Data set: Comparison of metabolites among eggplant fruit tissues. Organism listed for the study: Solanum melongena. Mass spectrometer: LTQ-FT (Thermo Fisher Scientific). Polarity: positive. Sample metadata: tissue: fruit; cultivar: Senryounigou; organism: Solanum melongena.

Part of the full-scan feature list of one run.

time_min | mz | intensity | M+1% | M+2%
41.02 | 173.445 | 4.5e3 | - | -
41.02 | 520.274 | 4.4e3 | - | -
41.15 | 235.180 | 1.6e4 | - | -
41.15 | 1119.694 | 3.6e3 | - | -
41.15 | 379.038 | 3.4e3 | - | -
41.34 | 710.484 | 6.5e3 | - | -
41.42 | 708.468 | 7.2e3 | - | -
41.42 | 711.496 | 5.3e3 | 39 | -
41.47 | 709.481 | 1.3e4 | - | -
41.47 | 833.518 | 7.2e3 | 45 | -
41.52 | 235.180 | 1.7e4 | 19 | -
41.56 | 707.465 | 1.2e4 | - | -
41.56 | 685.481 | 4.1e3 | - | -
41.56 | 727.510 | 3.6e3 | - | -
41.61 | 235.181 | 1.5e4 | - | -
41.61 | 724.492 | 6.2e3 | - | -
41.61 | 295.226 | 4.4e3 | - | -
41.70 | 295.227 | 6.9e3 | 26 | -
41.75 | 725.496 | 3.7e3 | - | -
41.79 | 726.508 | 6.6e3 | - | -
42.17 | 260.166 | 7.3e3 | 50 | -
42.17 | 520.367 | 3.9e3 | - | -
42.26 | 520.322 | 2.5e4 | 22 | 3
42.26 | 520.350 | 1.8e4 | - | -
42.26 | 521.363 | 7.7e3 | - | -
42.29 | 520.340 | 1.9e5 | 33 | 3
42.29 | 235.181 | 1.2e4 | - | -
42.29 | 260.166 | 7.9e3 | 47 | -
42.29 | 1039.671 | 7.4e3 | 57 | -
42.29 | 260.168 | 5.9e3 | 21 | -
42.29 | 521.371 | 3.3e3 | - | -
42.33 | 520.358 | 1.4e4 | - | -
42.33 | 1226.798 | 7.5e3 | 62 | 55
42.33 | 740.523 | 4.4e3 | 47 | -
42.44 | 520.368 | 3.4e3 | - | -
42.77 | 235.181 | 1.7e4 | - | -
42.86 | 235.180 | 1.6e4 | - | -
42.91 | 540.612 | 4.0e3 | - | -
43.04 | 780.554 | 4.8e3 | - | -
43.17 | 295.227 | 5.5e3 | - | -
43.17 | 736.477 | 3.9e3 | 33 | -
43.22 | 736.492 | 2.6e4 | 40 | -
43.26 | 380.032 | 9.1e3 | - | -
43.26 | 1118.691 | 5.8e3 | - | -
43.30 | 235.180 | 1.6e4 | 13 | -
43.34 | 1133.745 | 8.8e3 | - | -
43.39 | 378.035 | 1.5e4 | - | -
43.39 | 954.615 | 1.3e4 | 52 | -
43.39 | 380.032 | 9.5e3 | - | -
43.43 | 613.483 | 3.8e4 | 39 | 6
43.43 | 573.304 | 1.0e4 | 40 | -
43.43 | 555.293 | 8.6e3 | 33 | -
43.48 | 1132.741 | 1.1e4 | - | -
43.48 | 1103.704 | 4.3e3 | - | -
43.52 | 1118.722 | 2.6e4 | 59 | -
43.52 | 775.536 | 1.5e4 | 55 | -
43.52 | 338.342 | 5.4e3 | - | -
43.52 | 613.496 | 4.4e3 | - | -
43.56 | 937.589 | 7.0e3 | 65 | 20
43.69 | 1101.697 | 1.4e4 | 70 | -
43.78 | 338.342 | 1.0e4 | - | -
43.78 | 1123.709 | 3.7e3 | - | -
43.99 | 235.180 | 1.6e4 | 14 | -
44.16 | 380.032 | 9.7e3 | - | -
44.20 | 235.180 | 1.7e4 | - | -
44.33 | 338.342 | 1.9e4 | 22 | -
44.46 | 235.181 | 1.6e4 | - | -
44.94 | 235.180 | 1.7e4 | 11 | -
45.03 | 378.038 | 3.3e3 | - | -
45.12 | 738.508 | 4.2e3 | - | -
45.49 | 235.180 | 1.6e4 | - | -
45.96 | 379.038 | 3.8e3 | - | -
46.00 | 380.032 | 9.5e3 | - | -
46.10 | 235.180 | 1.7e4 | - | -
46.28 | 378.035 | 1.5e4 | - | -
46.33 | 378.038 | 3.6e3 | - | -
46.61 | 764.531 | 4.6e3 | 46 | -
46.65 | 235.180 | 1.6e4 | - | -
47.03 | 743.487 | 5.6e3 | - | -
47.08 | 235.180 | 1.5e4 | - | -
47.36 | 380.032 | 9.5e3 | - | -
47.67 | 391.291 | 3.5e3 | 24 | -
47.71 | 391.274 | 3.5e3 | 35 | -
47.79 | 744.490 | 3.4e3 | - | -
47.83 | 391.284 | 2.5e4 | 23 | -
47.83 | 235.180 | 1.7e4 | - | -
47.83 | 509.287 | 3.9e3 | - | -
48.19 | 235.180 | 1.9e4 | 11 | -
48.19 | 1124.710 | 4.1e3 | - | -
48.19 | 379.039 | 3.9e3 | 40 | -
48.27 | 380.032 | 1.1e4 | - | -
48.27 | 871.574 | 4.2e3 | 76 | -
48.41 | 235.180 | 1.9e4 | - | -
48.83 | 235.181 | 1.4e4 | 19 | -
49.06 | 1124.709 | 4.1e3 | - | -
49.20 | 235.180 | 1.6e4 | - | -
49.26 | 380.032 | 7.9e3 | - | -
49.87 | 235.180 | 1.5e4 | 13 | -
50.20 | 380.032 | 8.2e3 | - | -
50.34 | 235.180 | 1.6e4 | - | -
50.58 | 1124.709 | 3.5e3 | - | -
50.67 | 380.032 | 8.1e3 | - | -
51.19 | 380.032 | 1.2e4 | - | -
51.19 | 1134.748 | 4.2e3 | - | -
51.28 | 1139.698 | 4.2e3 | 62 | 34
51.33 | 1139.653 | 2.8e4 | 67 | 29
51.33 | 376.038 | 2.4e4 | 9 | 75
51.33 | 235.181 | 1.6e4 | 19 | -
51.33 | 778.538 | 8.4e3 | 41 | -
51.33 | 702.507 | 3.8e3 | 44 | -
51.33 | 376.029 | 3.6e3 | 20 | 91
51.33 | 794.578 | 3.5e3 | - | -
51.37 | 1139.614 | 4.4e3 | 69 | 29
51.42 | 380.032 | 1.2e4 | 19 | 11
51.46 | 235.180 | 1.8e4 | - | -
51.94 | 235.180 | 1.6e4 | - | -
52.31 | 380.032 | 9.2e3 | - | -
52.41 | 235.180 | 1.7e4 | 16 | -
52.46 | 1124.708 | 5.1e3 | - | -
53.12 | 1124.709 | 4.7e3 | - | -
53.21 | 235.180 | 1.6e4 | - | -
53.49 | 380.032 | 8.9e3 | - | -
53.78 | 380.032 | 8.5e3 | 17 | -
53.83 | 897.628 | 5.7e3 | 54 | -
54.05 | 282.279 | 1.6e4 | 18 | -
54.05 | 1123.737 | 3.5e3 | 67 | -
54.14 | 1123.676 | 2.6e4 | 65 | 24
54.14 | 1124.708 | 5.0e3 | - | -
54.19 | 235.180 | 1.7e4 | - | -
54.23 | 1101.713 | 6.0e3 | - | -
54.28 | 1123.759 | 3.6e3 | - | -
54.65 | 714.552 | 2.0e4 | 49 | -
54.70 | 235.180 | 1.6e4 | 17 | -
54.74 | 1133.710 | 3.7e3 | - | -
54.79 | 1132.740 | 1.9e4 | 80 | 34
54.79 | 793.566 | 3.9e3 | - | -
54.88 | 775.536 | 3.9e3 | 47 | -
54.93 | 613.483 | 1.4e4 | 42 | -
54.93 | 792.563 | 6.0e3 | - | -
55.16 | 235.181 | 1.2e4 | - | -
55.30 | 1123.704 | 5.7e3 | - | -
55.53 | 380.032 | 7.8e3 | - | -
55.72 | 235.180 | 1.3e4 | - | -
56.31 | 1123.706 | 7.4e3 | 74 | -
56.31 | 1123.735 | 3.7e3 | - | -
56.49 | 871.575 | 9.0e3 | 74 | -
56.59 | 714.552 | 1.8e4 | 51 | 15
56.63 | 1139.698 | 3.5e3 | 70 | -
56.68 | 833.518 | 1.5e4 | 52 | -
56.86 | 380.032 | 7.6e3 | - | -
